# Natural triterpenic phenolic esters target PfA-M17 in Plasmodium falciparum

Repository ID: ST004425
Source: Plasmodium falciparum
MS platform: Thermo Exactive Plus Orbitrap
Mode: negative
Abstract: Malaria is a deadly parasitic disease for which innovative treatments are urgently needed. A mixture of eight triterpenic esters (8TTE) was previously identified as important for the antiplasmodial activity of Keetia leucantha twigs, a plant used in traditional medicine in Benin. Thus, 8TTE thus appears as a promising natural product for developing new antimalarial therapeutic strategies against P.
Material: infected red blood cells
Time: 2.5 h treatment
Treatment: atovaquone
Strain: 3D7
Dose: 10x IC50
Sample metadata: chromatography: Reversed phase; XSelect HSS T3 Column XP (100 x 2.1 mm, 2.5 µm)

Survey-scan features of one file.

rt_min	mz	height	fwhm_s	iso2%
9.84	223.019	2.4e6	5	-
9.84	194.095	6.3e5	38	36
9.89	218.139	3.0e6	11	-
9.90	223.019	2.5e6	3	-
9.91	185.043	2.1e6	73	-
9.92	320.091	1.4e6	7	4
9.95	201.025	1.0e6	7	-
9.95	211.074	4.5e5	96	-
9.96	218.139	3.1e6	44	-
9.96	223.019	2.6e6	8	-
9.97	178.972	9.7e5	71	-
9.98	173.002	1.4e6	7	5
9.98	313.080	1.2e6	20	-
10.00	155.001	5.3e5	73	-
10.10	200.165	4.0e6	33	-
10.10	223.019	2.5e6	9	-
10.16	213.017	1.3e6	11	-
10.19	377.113	5.6e5	6	-
10.25	245.114	8.7e5	10	-
10.29	282.168	6.0e5	53	-
10.30	200.165	4.0e6	10	-
10.36	223.019	2.4e6	10	-
10.37	147.066	1.4e6	10	-
10.38	217.002	2.6e6	53	-
10.38	373.306	6.5e5	58	-
10.39	205.028	9.2e5	7	12
10.41	200.165	3.5e6	8	-
10.43	214.176	4.7e5	13	-
10.44	405.031	1.3e6	8	-
10.44	243.027	7.2e5	8	-
10.44	421.005	6.2e5	8	-
10.44	647.063	6.2e5	6	7
10.44	345.010	4.7e5	8	-
10.45	115.040	5.2e5	63	-
10.49	298.163	6.0e5	55	-
10.49	312.158	5.7e5	54	-
10.52	451.351	5.0e5	44	-
10.53	214.176	4.6e5	17	-
10.56	223.019	2.3e6	4	-
10.56	242.176	8.5e5	45	-
10.59	275.202	1.2e6	51	59
10.60	310.169	1.0e6	53	5
10.60	297.187	8.7e5	54	-
10.60	155.032	6.8e5	70	-
10.62	159.066	6.3e5	57	-
10.63	429.369	8.2e5	40	-
10.64	245.114	3.5e6	7	2
10.64	390.285	7.9e5	47	-
10.64	267.096	5.9e5	6	-
10.65	274.202	1.0e6	55	-
10.68	378.187	5.0e5	58	-
10.71	223.019	2.6e6	8	-
10.71	123.021	4.5e5	47	-
10.73	223.019	2.3e6	2	-
10.75	263.070	7.5e5	6	-
10.79	445.016	9.0e5	6	-
10.79	348.037	5.6e5	6	-
10.80	695.085	2.7e6	5	5
10.80	717.067	6.7e5	6	-
10.81	369.021	1.8e6	7	-
10.81	710.096	8.6e5	5	5
10.86	337.044	1.2e6	5	-
10.88	217.002	2.5e6	6	-
10.88	223.019	2.4e6	9	-
10.88	184.061	2.2e6	5	-
10.88	181.009	7.7e5	70	-
10.88	127.001	5.3e5	73	-
10.89	173.129	6.9e5	57	-
10.89	150.056	5.2e5	19	-
10.89	216.160	5.2e5	43	-
10.90	259.129	1.8e6	5	-
10.90	485.134	1.4e6	5	-
10.90	129.055	1.4e6	7	-
10.91	339.039	2.2e6	7	5
10.92	141.092	6.4e5	195	-
10.93	294.254	1.8e6	5	-
10.93	117.055	7.4e5	8	-
10.93	128.951	7.1e5	5	-
10.93	229.011	6.3e5	5	-
10.93	265.168	4.6e5	30	-
10.94	285.218	1.8e6	5	-
10.94	289.213	1.8e6	18	-
10.94	199.001	1.5e6	4	-
10.94	540.205	9.4e5	6	-
10.94	230.022	8.1e5	5	-
10.94	343.040	7.5e5	5	-
10.94	285.254	7.1e5	5	-
10.94	330.228	6.6e5	6	19
10.94	299.270	5.7e5	4	-
10.94	228.160	5.3e5	91	-
10.94	258.171	5.0e5	5	-
10.94	302.197	4.9e5	5	19
10.94	341.025	4.7e5	5	-
10.94	341.317	4.6e5	5	-
10.94	282.207	4.5e5	7	-
10.95	158.025	4.6e6	6	-
10.95	172.900	3.4e6	5	-
10.95	174.898	3.4e6	5	-
10.95	230.175	1.6e6	29	-
10.95	240.160	1.4e6	5	-
